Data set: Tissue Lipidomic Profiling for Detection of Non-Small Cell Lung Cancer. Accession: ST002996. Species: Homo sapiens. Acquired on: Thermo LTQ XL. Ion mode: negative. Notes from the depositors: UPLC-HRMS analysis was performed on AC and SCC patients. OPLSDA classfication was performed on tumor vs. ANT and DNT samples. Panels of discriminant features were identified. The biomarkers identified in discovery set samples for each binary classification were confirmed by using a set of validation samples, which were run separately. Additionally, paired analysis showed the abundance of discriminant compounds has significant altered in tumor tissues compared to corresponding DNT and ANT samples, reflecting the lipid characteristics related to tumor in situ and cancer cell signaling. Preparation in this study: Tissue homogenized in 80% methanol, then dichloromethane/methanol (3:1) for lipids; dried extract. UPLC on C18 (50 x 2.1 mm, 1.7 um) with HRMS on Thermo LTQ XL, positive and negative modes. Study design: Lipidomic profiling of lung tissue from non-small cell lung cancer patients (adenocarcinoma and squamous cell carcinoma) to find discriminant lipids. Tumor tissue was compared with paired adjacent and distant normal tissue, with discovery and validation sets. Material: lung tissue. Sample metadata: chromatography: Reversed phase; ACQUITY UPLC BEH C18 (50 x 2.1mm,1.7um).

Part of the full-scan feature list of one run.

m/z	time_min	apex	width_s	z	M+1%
831.6586	13.33	1.8e7	48	1	53
854.6711	13.35	3.4e6	14	1	46
780.5897	13.35	2.0e6	18	1	49
830.5894	13.35	7.0e5	34	1	50
799.6036	13.37	7.4e5	20	1	33
772.5845	13.40	3.1e6	12	1	46
822.6003	13.40	1.5e6	11	1	49
843.5930	13.40	8.1e5	31	-	-
859.6863	13.42	1.2e7	14	1	48
870.6214	13.42	7.4e6	18	1	52
828.6555	13.42	2.6e6	11	1	52
844.6062	13.46	3.2e7	15	1	53
833.6696	13.46	5.1e6	20	1	47
640.5878	13.46	7.1e5	10	1	35
871.6900	13.48	4.1e6	12	1	56
816.5745	13.48	1.9e6	33	1	51
710.6296	13.48	1.6e6	11	1	48
693.6218	13.48	1.3e6	10	-	-
896.6363	13.48	1.2e6	21	1	66
894.6211	13.48	6.5e5	12	1	52
798.6005	13.52	1.4e6	21	-	-
842.5897	13.52	1.4e6	31	-	-
845.6744	13.53	1.9e7	12	1	54
877.6997	13.55	1.6e6	12	1	51
922.6899	13.55	1.3e6	11	1	55
652.5875	13.55	1.1e6	9	1	51
678.6031	13.57	3.3e6	15	1	49
896.6746	13.59	1.1e6	12	1	64
832.6113	13.63	1.6e6	25	1	52
788.5434	13.65	6.4e6	48	1	46
751.5464	13.65	1.2e6	42	-	-
898.6875	13.65	1.0e6	11	1	49
875.6840	13.65	1.0e6	11	1	67
775.5478	13.65	7.5e5	37	-	-
756.5900	13.67	4.7e6	11	1	47
806.6064	13.67	2.6e6	12	1	56
730.5734	13.67	1.1e6	11	1	53
700.5274	13.67	7.9e5	44	-	-
645.5605	13.67	6.8e5	9	1	53
1180.7922	13.69	4.0e6	8	1	68
782.6056	13.69	2.1e6	16	1	51
842.6710	13.71	1.2e6	8	1	52
858.6222	13.74	2.1e6	8	1	41
808.6204	13.74	1.5e6	14	1	52
885.7049	13.76	5.6e6	12	1	53
709.6089	13.76	1.5e6	16	1	43
692.6194	13.78	9.5e7	12	1	48
682.5900	13.78	2.5e6	16	1	64
646.6122	13.78	1.6e6	12	1	46
1018.7397	13.78	1.3e6	11	1	63
859.6906	13.80	1.1e8	11	1	54
760.6058	13.80	7.8e6	11	1	49
799.6661	13.80	1.8e6	13	1	61
124.9976	13.80	9.1e5	9	-	-
666.6033	13.82	2.6e7	10	1	47
718.6342	13.82	2.0e6	9	1	51
927.6765	13.82	1.1e6	20	1	54
734.5901	13.85	2.4e6	9	1	48
656.5742	13.85	7.7e5	11	1	54
872.6802	13.85	6.8e5	15	1	53
826.6315	13.89	8.2e5	18	1	51
800.6159	13.91	2.5e6	10	1	57
856.6871	13.97	4.0e6	11	-	-
872.6373	13.98	1.5e7	15	1	53
695.6377	13.98	3.4e6	10	1	28
862.7026	14.00	4.0e6	23	1	29
669.6224	14.00	9.8e5	10	1	25
706.6344	14.02	1.5e6	14	1	58
873.7058	14.08	3.4e6	12	1	51
924.7064	14.08	6.5e5	11	1	58
680.6190	14.10	7.8e6	10	1	47
712.6457	14.10	7.9e5	11	1	47
810.6370	14.12	1.3e6	14	1	62
784.6213	14.14	1.4e6	11	1	43
678.6394	14.21	9.1e5	11	1	52
720.6499	14.27	2.4e6	12	1	55
762.6215	14.30	3.1e6	15	1	45
887.7206	14.30	2.9e6	11	1	54
711.6246	14.30	1.7e6	15	1	36
694.6351	14.32	7.2e7	10	1	46
684.6059	14.32	2.6e6	15	1	45
1009.7460	14.32	2.2e6	9	1	66
1035.7615	14.32	1.1e6	11	1	72
648.6273	14.32	9.6e5	9	1	53
983.7301	14.32	7.4e5	10	1	72
828.6474	14.36	2.4e6	9	1	58
1135.8297	14.36	1.4e6	10	1	81
960.7413	14.36	8.3e5	12	1	56
697.6531	14.48	2.1e6	9	1	26
708.6502	14.53	1.7e6	9	1	47
1137.8454	14.64	2.0e6	11	1	75
1011.7621	14.64	1.3e6	12	1	70
1037.7777	14.66	8.7e5	11	1	71
988.7728	14.72	7.0e5	15	1	67
722.6658	14.76	1.1e6	9	1	50
112.9839	14.84	1.7e6	67	-	-
112.9840	15.08	1.2e6	6	-	-
1168.8882	15.14	1.2e6	10	1	82
112.9840	15.34	1.4e6	10	-	-
112.9840	15.52	1.4e6	10	-	-
112.9840	15.73	1.5e6	13	-	-
112.9840	15.87	1.8e6	7	-	-
112.9840	16.03	2.0e6	11	-	-
112.9840	16.17	2.2e6	7	-	-
112.9840	16.41	2.5e6	14	-	-
112.9840	16.94	3.0e6	27	-	-
112.9840	17.10	3.2e6	8	-	-
112.9840	17.16	3.0e6	4	-	-
112.9840	17.42	3.2e6	19	-	-
